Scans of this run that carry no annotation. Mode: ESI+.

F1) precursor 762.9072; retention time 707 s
380.2633(62%)
389.2682(47%)
409.2841(77%)
438.3066(90%)
438.8073(42%)
447.3146(52%)
467.3279(100%)
467.8313(52%)
496.3520(86%)
496.8507(41%)
525.3724(83%)
525.8774(45%)
554.3950(75%)
563.3994(40%)
583.4171(49%)
621.4510(41%)
679.4915(60%)
737.5341(71%)

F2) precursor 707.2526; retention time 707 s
123.0465(4%)
137.0640(3%)
179.0767(2%)
181.0913(2%)
193.0917(2%)
195.1082(4%)
197.0868(6%)
209.0855(2%)
211.1020(3%)
237.1208(4%)
255.1326(3%)
271.1256(2%)
329.1742(3%)
385.1991(2%)
387.2211(3%)
403.2091(4%)
705.3933(2%)
707.2516(100%)

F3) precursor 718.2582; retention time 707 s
123.0461(7%)
137.0647(4%)
181.0901(4%)
183.0719(3%)
197.0870(8%)
209.0865(4%)
211.1019(4%)
255.1341(4%)
267.1323(3%)
329.1727(5%)
369.2011(3%)
385.2003(3%)
397.2012(4%)
399.2103(2%)
403.2084(3%)
427.2495(3%)
715.6575(3%)
718.2586(100%)

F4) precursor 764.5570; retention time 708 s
389.2677(1%)
409.2852(1%)
438.3059(1%)
447.3121(1%)
467.3290(1%)
496.3527(1%)
496.8552(1%)
505.3582(1%)
525.3705(1%)
525.8749(1%)
554.3956(1%)
621.4448(1%)
679.4886(1%)
737.5314(1%)
762.0328(1%)
762.2846(1%)
762.5345(1%)
764.5571(100%)

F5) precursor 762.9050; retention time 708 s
117.0961(45%)
380.2598(49%)
389.2698(54%)
409.2835(78%)
438.3072(95%)
438.8073(49%)
447.3118(62%)
467.3276(96%)
467.8304(63%)
496.3521(100%)
496.8539(53%)
525.3719(78%)
554.3942(74%)
554.8964(41%)
583.4172(49%)
621.4449(49%)
679.4851(51%)
737.5333(67%)

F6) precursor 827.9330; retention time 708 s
123.0473(1%)
175.1395(1%)
271.1253(1%)
388.2589(1%)
446.3060(1%)
504.3481(1%)
533.3678(1%)
554.3958(1%)
737.5256(1%)
764.2214(1%)
764.5535(1%)
764.8983(1%)
778.9029(3%)
779.2354(5%)
779.5657(3%)
779.9034(2%)
780.2326(1%)
827.9330(100%)

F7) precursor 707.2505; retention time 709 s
123.0467(6%)
137.0628(3%)
181.0899(3%)
183.0694(2%)
195.1076(2%)
197.0887(3%)
209.0855(3%)
211.1038(2%)
223.1060(2%)
237.1186(2%)
253.1136(2%)
255.1321(4%)
325.1798(2%)
329.1722(5%)
330.1750(2%)
399.2114(2%)
403.2103(2%)
707.2505(100%)

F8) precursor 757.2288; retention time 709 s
117.0958(34%)
351.2385(27%)
380.2636(53%)
389.2694(45%)
409.2836(69%)
438.3057(100%)
438.8083(37%)
447.3118(47%)
467.3287(68%)
467.8273(39%)
496.3500(83%)
496.8525(33%)
505.3563(29%)
525.3737(63%)
525.8757(29%)
554.3961(53%)
583.4183(32%)
612.4374(28%)

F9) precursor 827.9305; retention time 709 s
99.0842(1%)
117.0963(1%)
123.0472(1%)
175.1389(1%)
197.0867(1%)
467.3308(1%)
496.3477(1%)
504.3486(1%)
525.3658(1%)
563.3985(1%)
764.2196(1%)
764.5554(1%)
764.8845(1%)
778.8936(2%)
779.2302(3%)
779.5632(2%)
779.8987(1%)
827.9307(100%)

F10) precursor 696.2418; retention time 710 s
123.0461(5%)
137.0621(3%)
181.0900(4%)
193.0910(3%)
195.1088(3%)
197.0855(5%)
209.0879(5%)
211.1002(3%)
223.1026(2%)
237.1209(2%)
251.1329(3%)
255.1304(3%)
271.1230(3%)
329.1688(3%)
341.1713(2%)
381.2012(2%)
387.2144(2%)
696.2411(100%)

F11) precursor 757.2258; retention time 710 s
117.0956(37%)
351.2382(40%)
380.2607(64%)
389.2663(41%)
409.2837(96%)
438.3043(82%)
438.8082(45%)
447.3114(51%)
467.3280(100%)
467.8286(47%)
496.3484(70%)
496.8496(49%)
525.3729(66%)
525.8712(37%)
554.3936(56%)
583.4149(45%)
754.7790(37%)
755.0303(42%)

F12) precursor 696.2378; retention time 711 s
123.0453(6%)
137.0640(4%)
181.0888(3%)
183.0696(2%)
195.1067(3%)
197.0866(5%)
209.0906(2%)
211.1009(4%)
221.1222(2%)
223.1021(2%)
235.1391(2%)
237.1171(2%)
255.1290(3%)
329.1718(3%)
341.1689(2%)
693.3536(2%)
693.4733(2%)
696.2383(100%)

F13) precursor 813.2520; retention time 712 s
117.0946(1%)
123.0466(1%)
137.0614(1%)
197.0873(1%)
209.0848(1%)
438.3010(1%)
496.3496(1%)
511.3545(1%)
764.2171(7%)
764.5515(12%)
764.8866(9%)
765.2200(5%)
765.5534(2%)
809.5615(1%)
809.8093(1%)
810.0675(2%)
810.3126(1%)
813.2523(100%)

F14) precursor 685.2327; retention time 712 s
123.0466(6%)
137.0615(7%)
181.0907(3%)
197.0854(5%)
209.0855(3%)
211.1022(3%)
223.1043(3%)
237.1179(4%)
251.1317(3%)
253.1119(3%)
255.1320(5%)
295.1627(3%)
329.1673(6%)
367.1847(3%)
369.2031(4%)
385.1946(3%)
683.3732(4%)
685.2312(100%)

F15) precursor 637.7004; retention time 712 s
123.0455(13%)
137.0615(10%)
165.0563(4%)
181.0905(6%)
183.0688(5%)
193.0919(7%)
197.0859(12%)
209.0862(9%)
211.0999(5%)
221.1224(4%)
237.1198(6%)
251.1333(4%)
255.1276(7%)
271.1268(4%)
295.1623(7%)
323.1580(4%)
329.1696(13%)
637.7014(100%)

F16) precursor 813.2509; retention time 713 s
123.0441(1%)
137.0620(1%)
424.2871(1%)
453.3057(1%)
467.3243(1%)
482.3305(1%)
496.3426(1%)
511.3503(1%)
540.3755(1%)
569.8982(1%)
764.2144(6%)
764.5492(8%)
764.8828(5%)
765.2201(3%)
765.5548(1%)
809.8144(1%)
810.0616(1%)
813.2496(100%)

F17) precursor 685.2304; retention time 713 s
123.0461(7%)
137.0611(3%)
179.0728(2%)
181.0894(4%)
195.1033(3%)
197.0845(6%)
209.0841(2%)
223.1024(3%)
237.1168(2%)
255.1288(4%)
267.1288(3%)
323.1565(2%)
325.1711(2%)
329.1684(3%)
369.1996(2%)
681.7239(2%)
683.3633(4%)
685.2292(100%)

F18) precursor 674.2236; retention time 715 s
123.0455(8%)
137.0621(6%)
181.0887(5%)
183.0701(3%)
195.1053(6%)
197.0840(7%)
209.0851(5%)
221.1205(3%)
237.1179(3%)
255.1284(4%)
267.1293(3%)
311.1575(3%)
313.1724(3%)
329.1675(10%)
341.1698(4%)
369.1969(4%)
387.2127(4%)
674.2220(100%)

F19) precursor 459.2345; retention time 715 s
123.0455(100%)
137.0610(37%)
165.0586(18%)
179.0729(21%)
181.0888(31%)
183.0697(38%)
193.0891(25%)
195.1040(39%)
197.0853(50%)
209.0873(21%)
237.1165(21%)
237.1519(18%)
251.1306(19%)
253.1139(17%)
255.1284(72%)
269.1456(26%)
329.1622(21%)
457.3644(35%)

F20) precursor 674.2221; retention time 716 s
123.0456(8%)
137.0618(5%)
165.0587(3%)
179.0734(3%)
181.0875(6%)
195.1037(3%)
197.0837(7%)
209.0848(3%)
223.0998(2%)
237.1190(3%)
253.1142(3%)
255.1266(3%)
267.1297(3%)
313.1741(3%)
329.1662(8%)
341.1668(3%)
369.2003(4%)
674.2200(100%)

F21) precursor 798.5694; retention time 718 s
123.0447(1%)
137.0605(1%)
181.0903(1%)
197.0854(1%)
211.1007(1%)
255.1263(1%)
402.2700(1%)
409.2767(1%)
431.2939(1%)
460.3127(1%)
467.3234(1%)
489.3338(1%)
496.3440(1%)
547.3784(1%)
576.3969(1%)
765.7800(1%)
795.5547(1%)
798.5690(100%)

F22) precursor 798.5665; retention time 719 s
123.0449(1%)
175.1364(1%)
197.0830(1%)
237.1151(1%)
255.1251(1%)
402.2673(1%)
431.2878(1%)
438.2985(1%)
460.3177(1%)
467.3175(1%)
489.3324(1%)
496.3431(1%)
518.3536(1%)
525.3657(1%)
547.3760(1%)
621.4307(1%)
795.5639(1%)
798.5667(100%)

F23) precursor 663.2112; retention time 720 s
123.0449(3%)
137.0618(3%)
179.0731(4%)
181.0879(6%)
183.0680(3%)
193.0882(3%)
197.0823(5%)
209.0854(2%)
211.1007(3%)
255.1271(4%)
271.1235(3%)
311.1535(3%)
325.1710(3%)
329.1644(7%)
341.1669(3%)
343.1815(3%)
661.3568(3%)
663.2098(100%)

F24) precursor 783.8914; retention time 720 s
123.0438(1%)
137.0615(1%)
255.1278(1%)
329.1629(1%)
389.2590(1%)
403.2027(1%)
409.2806(1%)
438.2962(1%)
447.3054(1%)
467.3188(2%)
505.3452(1%)
525.3627(1%)
744.0140(1%)
764.2088(3%)
764.5427(3%)
764.8757(1%)
765.7765(1%)
783.8908(100%)

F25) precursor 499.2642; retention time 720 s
123.0447(100%)
137.0600(35%)
177.0931(19%)
181.0874(65%)
183.0690(23%)
193.0885(26%)
195.1024(41%)
197.0829(33%)
209.0825(30%)
223.0968(23%)
237.1152(35%)
251.1316(19%)
255.1273(40%)
267.1247(19%)
295.1562(39%)
497.2484(18%)
497.2803(22%)
499.2626(18%)

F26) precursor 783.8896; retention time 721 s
123.0441(1%)
197.0824(1%)
351.2355(1%)
409.2730(1%)
438.2979(1%)
447.3032(1%)
467.3198(2%)
467.8210(1%)
496.3360(1%)
496.8410(1%)
525.3632(1%)
554.3814(1%)
583.4019(1%)
737.5157(1%)
764.2063(1%)
764.5409(1%)
764.8802(1%)
783.8883(100%)

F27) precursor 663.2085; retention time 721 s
123.0442(4%)
137.0608(4%)
181.0870(3%)
193.0867(3%)
195.1032(2%)
197.0839(5%)
211.0993(2%)
237.1137(2%)
239.0955(1%)
255.1264(5%)
311.1529(2%)
313.1705(1%)
325.1707(1%)
329.1623(3%)
341.1642(2%)
661.3549(2%)
661.4439(2%)
663.2078(100%)

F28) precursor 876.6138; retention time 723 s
123.0446(1%)
137.0597(1%)
157.1259(1%)
181.0864(1%)
195.1043(1%)
209.0818(1%)
223.0983(1%)
255.1249(1%)
295.1553(1%)
387.2049(1%)
432.2766(1%)
443.2349(1%)
635.4203(1%)
827.5842(1%)
827.9181(1%)
828.2460(1%)
828.5843(1%)
876.6125(100%)

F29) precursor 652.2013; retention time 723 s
123.0444(8%)
137.0595(7%)
179.1068(5%)
181.0864(5%)
195.1040(4%)
197.0819(4%)
209.0833(6%)
221.1177(4%)
223.1002(4%)
237.1145(4%)
255.1259(6%)
271.1202(6%)
329.1615(6%)
341.1640(4%)
351.1861(4%)
649.3528(6%)
649.4297(4%)
652.2000(100%)

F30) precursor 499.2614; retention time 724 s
123.0440(100%)
137.0599(46%)
177.0923(28%)
179.0709(29%)
181.0868(72%)
183.0659(22%)
193.0876(34%)
195.1033(38%)
197.0826(35%)
209.0822(29%)
223.0961(23%)
235.1352(26%)
237.1136(41%)
251.1299(23%)
255.1263(37%)
295.1586(21%)
497.2700(20%)
499.2606(27%)

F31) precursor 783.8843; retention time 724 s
380.2527(1%)
409.2720(1%)
438.2943(1%)
447.3015(1%)
467.3169(2%)
467.8172(1%)
496.3362(1%)
496.8408(1%)
505.3415(1%)
525.3588(1%)
525.8614(1%)
554.3812(1%)
554.8833(1%)
583.4017(1%)
612.4242(1%)
679.4714(1%)
737.5110(1%)
783.8844(100%)

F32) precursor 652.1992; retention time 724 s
123.0434(10%)
137.0600(5%)
181.0862(5%)
193.0872(3%)
195.1021(3%)
197.0823(4%)
209.0805(4%)
211.0965(3%)
221.1179(3%)
235.1343(4%)
237.1153(4%)
251.1286(3%)
295.1567(4%)
313.1696(4%)
329.1636(9%)
345.1575(3%)
649.3502(4%)
652.1975(100%)

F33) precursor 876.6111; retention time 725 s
123.0428(1%)
137.0602(1%)
175.1339(1%)
181.0868(1%)
195.1026(1%)
197.0821(1%)
209.0825(1%)
211.0964(1%)
271.1206(1%)
329.1643(1%)
438.2971(1%)
467.3145(1%)
519.3351(1%)
548.3638(1%)
606.4105(1%)
635.4261(1%)
873.4845(1%)
876.6108(100%)

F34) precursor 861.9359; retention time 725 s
117.0917(1%)
123.0439(1%)
195.1012(1%)
197.0805(1%)
237.1155(1%)
253.1105(1%)
467.3179(1%)
613.4158(1%)
642.4322(1%)
671.4597(1%)
784.2170(1%)
812.9024(2%)
813.2346(3%)
813.5706(2%)
813.9113(1%)
859.4732(1%)
859.9486(1%)
861.9353(100%)

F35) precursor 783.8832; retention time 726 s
117.0929(1%)
175.1352(1%)
380.2516(1%)
389.2563(1%)
409.2735(1%)
438.2922(1%)
438.7948(1%)
447.3001(1%)
467.3150(1%)
496.3357(2%)
496.8408(1%)
525.3578(1%)
525.8578(1%)
554.3796(1%)
583.4001(1%)
679.4701(1%)
737.5186(1%)
783.8823(100%)

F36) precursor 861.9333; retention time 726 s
123.0425(1%)
175.1358(1%)
195.1038(1%)
197.0810(1%)
209.0801(1%)
237.1121(1%)
255.1263(1%)
271.1205(1%)
311.1516(1%)
784.2209(1%)
798.2200(1%)
812.8955(1%)
813.2292(2%)
813.5709(1%)
813.8986(1%)
814.2387(1%)
859.4265(1%)
861.9323(100%)

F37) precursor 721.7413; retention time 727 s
123.0423(6%)
137.0589(4%)
181.0862(3%)
195.1009(3%)
197.0823(4%)
209.0823(3%)
211.0968(3%)
251.1274(3%)
255.1205(4%)
267.1257(3%)
271.1165(2%)
329.1624(3%)
345.1552(2%)
385.1900(2%)
403.1991(4%)
685.4560(2%)
718.7405(3%)
721.7407(100%)

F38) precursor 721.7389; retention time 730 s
123.0433(9%)
137.0595(7%)
181.0855(5%)
183.0643(5%)
195.1000(5%)
197.0795(11%)
209.0794(5%)
211.0978(8%)
226.9534(6%)
255.1263(6%)
269.1366(5%)
271.1147(6%)
295.1550(5%)
311.1514(5%)
329.1616(8%)
343.1758(5%)
685.4540(6%)
721.7388(100%)

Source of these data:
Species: Mus musculus
MS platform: maXis
Preparation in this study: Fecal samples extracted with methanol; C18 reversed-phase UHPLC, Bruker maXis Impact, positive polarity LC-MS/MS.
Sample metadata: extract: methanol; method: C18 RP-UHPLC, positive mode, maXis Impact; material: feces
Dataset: SEED Mouse Fecal
Keywords: mouse, fecal, SEED
